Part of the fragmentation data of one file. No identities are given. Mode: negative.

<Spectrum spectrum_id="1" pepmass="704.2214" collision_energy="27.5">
<m_z>59.0138 61.9883</m_z>
<ab>3 100</ab>
</Spectrum>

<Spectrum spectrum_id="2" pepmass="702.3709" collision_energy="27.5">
<m_z>61.9883</m_z>
<ab>100</ab>
</Spectrum>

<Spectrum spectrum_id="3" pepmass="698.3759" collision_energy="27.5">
<m_z>61.9883</m_z>
<ab>100</ab>
</Spectrum>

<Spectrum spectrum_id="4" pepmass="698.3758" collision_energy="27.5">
<m_z>59.0138 61.9883 136.0768 214.1237 242.1059 257.1295 301.1193</m_z>
<ab>4 100 3 3 4 20 25</ab>
</Spectrum>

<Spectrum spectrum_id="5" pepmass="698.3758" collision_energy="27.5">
<m_z>61.9883</m_z>
<ab>100</ab>
</Spectrum>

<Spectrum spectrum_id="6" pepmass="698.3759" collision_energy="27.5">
<m_z>61.9883 532.2083</m_z>
<ab>100 3</ab>
</Spectrum>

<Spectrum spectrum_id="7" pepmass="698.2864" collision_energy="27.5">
<m_z>59.0138 61.9883</m_z>
<ab>2 100</ab>
</Spectrum>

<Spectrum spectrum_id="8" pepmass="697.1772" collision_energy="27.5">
<m_z>59.0138 61.9884 121.0295 151.0767 162.0686 177.0922</m_z>
<ab>100 3 3 2 4 3</ab>
</Spectrum>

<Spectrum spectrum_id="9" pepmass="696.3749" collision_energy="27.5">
<m_z>61.9883</m_z>
<ab>100</ab>
</Spectrum>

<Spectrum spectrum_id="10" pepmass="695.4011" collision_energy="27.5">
<m_z>59.0138 71.0138 83.0502 101.0245 163.1129 165.1285 209.1182 210.1216 227.1287 249.1858 250.1892 253.0927</m_z>
<ab>3 2 5 2 3 2 100 7 10 45 4 7</ab>
</Spectrum>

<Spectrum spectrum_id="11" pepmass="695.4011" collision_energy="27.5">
<m_z>59.0138 71.0138 83.0502 89.0246 101.0244 163.1130 165.1284 209.1182 210.1216 227.1288 249.1858 250.1891 253.0927</m_z>
<ab>3 2 4 2 2 3 2 100 6 10 45 4 7</ab>
</Spectrum>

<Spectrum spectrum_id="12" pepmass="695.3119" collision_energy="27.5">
<m_z>59.0138 78.9591 695.3113</m_z>
<ab>100 11 43</ab>
</Spectrum>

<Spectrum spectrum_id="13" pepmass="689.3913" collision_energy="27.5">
<m_z>59.0137 61.9882 71.0139 72.9931 83.0503 96.9600 122.0612 135.0452 161.0244 179.0353 197.0457 355.2645 421.3100 467.3167 485.3272 486.3305 489.1389 625.2203 657.2456</m_z>
<ab>4 2 2 3 4 3 3 4 5 3 3 2 2 12 100 15 4 3 3</ab>
</Spectrum>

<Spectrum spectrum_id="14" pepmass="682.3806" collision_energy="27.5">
<m_z>59.0138 61.9883</m_z>
<ab>2 100</ab>
</Spectrum>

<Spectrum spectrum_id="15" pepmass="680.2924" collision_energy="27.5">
<m_z>59.0139 61.9883 433.2793 450.2772 451.2851 452.2885 453.2624 469.2961 470.2990 513.2859 514.2898 518.3209 531.2962 532.3001 573.3076</m_z>
<ab>8 100 2 4 24 5 2 22 5 56 11 2 18 3 5</ab>
</Spectrum>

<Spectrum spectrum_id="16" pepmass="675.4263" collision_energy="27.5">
<m_z>59.0138</m_z>
<ab>100</ab>
</Spectrum>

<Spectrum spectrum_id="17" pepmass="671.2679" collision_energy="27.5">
<m_z>61.9884 69.8812 78.1090 78.9591 100.9155 133.0297 135.0452 143.0215 152.9960 161.0249 197.0468 201.1782 255.2332 317.0185 359.0750 382.4031 399.0920 671.2667</m_z>
<ab>17 9 8 16 8 11 11 8 11 47 11 9 21 9 17 8 9 100</ab>
</Spectrum>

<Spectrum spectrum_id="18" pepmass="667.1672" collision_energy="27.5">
<m_z>59.0138 61.9883 78.9590 89.0244 152.9959 161.0246 173.0299 311.0570 487.3425 589.3723</m_z>
<ab>100 5 2 3 2 3 2 3 13 2</ab>
</Spectrum>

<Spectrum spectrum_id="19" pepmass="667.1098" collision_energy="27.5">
<m_z>133.0298 161.0244 199.0401 211.0400 224.0474 225.0552 227.0350 228.0425 237.0557 238.0626 239.0713 240.0426 249.0553 255.0665 265.0507 267.0661 283.0607 293.0450 309.0393 311.0560 312.0593 355.0458</m_z>
<ab>2 8 3 5 2 2 28 14 4 2 3 11 4 2 3 13 5 2 2 100 10 10</ab>
</Spectrum>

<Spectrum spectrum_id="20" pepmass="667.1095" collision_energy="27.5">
<m_z>72.9931 133.0297 135.0452 145.0295 161.0246 179.0350 197.0456 199.0400 211.0401 224.0479 225.0555 227.0351 228.0424 237.0556 239.0714 240.0426 249.0557 255.0672 265.0510 266.0567 267.0662 283.0616 309.0406 311.0561 312.0594 355.0462 359.0987 505.1356</m_z>
<ab>4 3 5 3 10 5 9 4 4 3 3 32 14 4 4 10 5 3 4 2 17 4 3 100 10 9 4 9</ab>
</Spectrum>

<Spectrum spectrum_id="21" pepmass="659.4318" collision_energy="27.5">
<m_z>59.0138</m_z>
<ab>100</ab>
</Spectrum>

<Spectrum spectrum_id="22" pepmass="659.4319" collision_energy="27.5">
<m_z>59.0138</m_z>
<ab>100</ab>
</Spectrum>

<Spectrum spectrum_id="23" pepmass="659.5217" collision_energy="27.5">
<m_z>61.9883</m_z>
<ab>100</ab>
</Spectrum>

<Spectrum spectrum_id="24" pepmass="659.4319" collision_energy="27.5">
<m_z>59.0138</m_z>
<ab>100</ab>
</Spectrum>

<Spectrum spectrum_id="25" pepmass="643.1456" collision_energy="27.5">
<m_z>59.0138 93.0346 109.0296 133.0296 134.0380 135.0452 136.0485 137.0245 145.0294 161.0245 173.0244 174.0323 177.0194 179.0349 209.0607 237.0556 255.0655 265.0504 266.0571 267.0661 283.0612 291.0664 401.1031 445.0925 463.1025 481.1148 625.1346 643.1477</m_z>
<ab>5 4 8 17 5 100 4 8 5 16 3 6 13 69 4 24 5 28 7 8 20 10 11 9 4 4 4 19</ab>
</Spectrum>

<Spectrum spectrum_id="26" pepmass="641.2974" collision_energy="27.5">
<m_z>123.0453 133.0296 151.0401 161.0245 162.0278 269.0809 313.0718 314.0746</m_z>
<ab>4 25 6 100 4 2 26 2</ab>
</Spectrum>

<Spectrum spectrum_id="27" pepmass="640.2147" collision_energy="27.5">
<m_z>59.0138 106.0664 134.0612 237.1034 251.0829 253.0981 265.0614 265.0974 266.0694 278.0693 279.0775 280.0851 281.0930 282.0959 293.0934 294.0979 307.1087 313.1198 400.1661 428.1620 460.1877 488.1826 489.1859 520.2094 532.1723 533.1750 564.1985 565.2029</m_z>
<ab>56 5 44 5 8 9 6 6 15 9 5 5 82 5 56 5 11 7 6 16 12 81 15 29 56 6 100 17</ab>
</Spectrum>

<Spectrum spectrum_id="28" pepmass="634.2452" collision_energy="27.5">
<m_z>73.0295 99.9258 116.9286 116.9723 117.0194 117.9287</m_z>
<ab>5 8 100 2 9 5</ab>
</Spectrum>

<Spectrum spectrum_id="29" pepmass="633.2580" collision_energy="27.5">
<m_z>59.0138 61.9882 78.9587 99.9257 113.1360 116.9286 117.9286 119.0503 135.0448 145.0294 149.0243 152.9959 260.0635 342.0602 471.8500 524.0441</m_z>
<ab>6 8 5 10 3 100 5 4 3 10 4 7 3 4 3 4</ab>
</Spectrum>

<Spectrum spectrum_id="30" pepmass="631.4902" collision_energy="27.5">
<m_z>61.9883</m_z>
<ab>100</ab>
</Spectrum>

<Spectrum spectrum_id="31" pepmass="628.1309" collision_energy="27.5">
<m_z>59.0138 61.9883 132.0213 133.0296 135.0453 136.0491 161.0244 162.0279 179.0350 480.1290 498.1405 540.1508 541.1550</m_z>
<ab>7 3 3 39 19 2 100 5 8 2 4 19 2</ab>
</Spectrum>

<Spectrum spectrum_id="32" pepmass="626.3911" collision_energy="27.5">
<m_z>61.9883 69.5785 69.5827</m_z>
<ab>100 3 4</ab>
</Spectrum>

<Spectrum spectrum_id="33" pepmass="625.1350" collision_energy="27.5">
<m_z>109.0296 123.0452 133.0296 135.0453 149.0244 150.0323 151.0402 161.0244 162.0278 179.0348 267.0661 283.0608 295.0604 311.0560 313.0716 314.0751</m_z>
<ab>3 3 24 4 4 3 4 100 4 3 9 2 2 14 29 2</ab>
</Spectrum>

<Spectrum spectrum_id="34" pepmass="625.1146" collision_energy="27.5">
<m_z>57.0345 59.0138 61.9884 71.0138 79.9575 126.9051 133.0294 134.0611 135.0457 150.0327 161.0244 163.0399 179.0342 197.1185 209.1183 249.1496 250.1533 267.0660 311.0570 313.0723 377.0616 378.0654 391.0765 419.0736 592.2297 593.2314</m_z>
<ab>3 9 7 3 2 100 5 2 5 3 21 2 3 6 5 23 2 2 2 4 79 7 2 5 3 5</ab>
</Spectrum>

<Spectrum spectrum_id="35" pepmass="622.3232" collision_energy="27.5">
<m_z>59.0138 61.9883</m_z>
<ab>7 100</ab>
</Spectrum>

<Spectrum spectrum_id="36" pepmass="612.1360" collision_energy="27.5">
<m_z>59.0138 117.0347 119.0503 145.0296 146.0326 163.0402 464.1332 524.1553</m_z>
<ab>5 35 9 100 4 13 2 14</ab>
</Spectrum>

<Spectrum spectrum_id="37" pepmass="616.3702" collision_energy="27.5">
<m_z>61.9883 197.1182 255.2323 553.3747</m_z>
<ab>100 2 3 7</ab>
</Spectrum>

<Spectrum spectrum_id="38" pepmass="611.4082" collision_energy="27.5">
<m_z>92.3681 114.4463 355.2688 408.8092</m_z>
<ab>78 86 99 100</ab>
</Spectrum>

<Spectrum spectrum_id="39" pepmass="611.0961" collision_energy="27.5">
<m_z>61.0847 61.9883 78.9591 96.9602 96.9697 103.9989 116.9284 125.8449 137.1741 152.9960 161.0248 179.0357 229.8465 368.3296 431.2159 527.2809 552.2458</m_z>
<ab>15 51 73 96 26 16 90 17 15 100 17 17 17 18 21 17 16</ab>
</Spectrum>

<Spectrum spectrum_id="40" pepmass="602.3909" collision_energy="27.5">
<m_z>61.9883 98.2064</m_z>
<ab>100 4</ab>
</Spectrum>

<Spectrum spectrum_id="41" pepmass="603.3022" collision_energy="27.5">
<m_z>60.9931 78.9590 87.0089 88.0040 88.9881 89.0244 89.9916 402.2989 471.2798 471.3475 472.3507 541.7198</m_z>
<ab>20 2 2 3 100 21 2 2 3 44 5 2</ab>
</Spectrum>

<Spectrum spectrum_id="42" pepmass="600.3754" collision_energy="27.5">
<m_z>61.9883 89.0038 407.4135 413.6709</m_z>
<ab>100 3 3 3</ab>
</Spectrum>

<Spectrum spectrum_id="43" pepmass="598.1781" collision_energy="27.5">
<m_z>61.9883</m_z>
<ab>100</ab>
</Spectrum>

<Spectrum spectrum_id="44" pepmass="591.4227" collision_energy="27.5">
<m_z>61.9883</m_z>
<ab>100</ab>
</Spectrum>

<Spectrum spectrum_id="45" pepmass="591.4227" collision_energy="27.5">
<m_z>61.9883</m_z>
<ab>100</ab>
</Spectrum>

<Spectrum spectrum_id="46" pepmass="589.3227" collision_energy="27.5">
<m_z>75.0087</m_z>
<ab>100</ab>
</Spectrum>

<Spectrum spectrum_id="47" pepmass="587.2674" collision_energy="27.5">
<m_z>61.9883 99.9258 100.9336 115.9208 116.9208 116.9286 133.0295 161.0240 178.0271 487.3417 587.2682</m_z>
<ab>15 10 3 100 4 6 2 4 2 4 61</ab>
</Spectrum>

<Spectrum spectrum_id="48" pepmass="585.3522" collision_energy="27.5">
<m_z>61.9883</m_z>
<ab>100</ab>
</Spectrum>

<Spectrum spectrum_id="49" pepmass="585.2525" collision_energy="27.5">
<m_z>59.0137 61.9883 78.9590 96.9695 99.9258 100.9335 115.9208 116.9208 116.9286 161.0241 485.3298 567.2424 585.2523</m_z>
<ab>4 23 3 4 29 3 100 4 14 2 7 3 81</ab>
</Spectrum>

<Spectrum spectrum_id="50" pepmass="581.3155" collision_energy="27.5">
<m_z>59.0137 61.9883 72.9930 83.0503 150.0322 161.0244 267.0664 467.3145 485.3273 486.3314 487.3367</m_z>
<ab>7 13 4 3 4 5 3 10 100 16 5</ab>
</Spectrum>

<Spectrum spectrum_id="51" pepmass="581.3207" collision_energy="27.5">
<m_z>61.9883</m_z>
<ab>100</ab>
</Spectrum>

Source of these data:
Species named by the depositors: Perilla frutescens
Instrument: Q Exactive
Project: Reference metabolome of Perilla frutescens, several tissues, redundant spectra removed
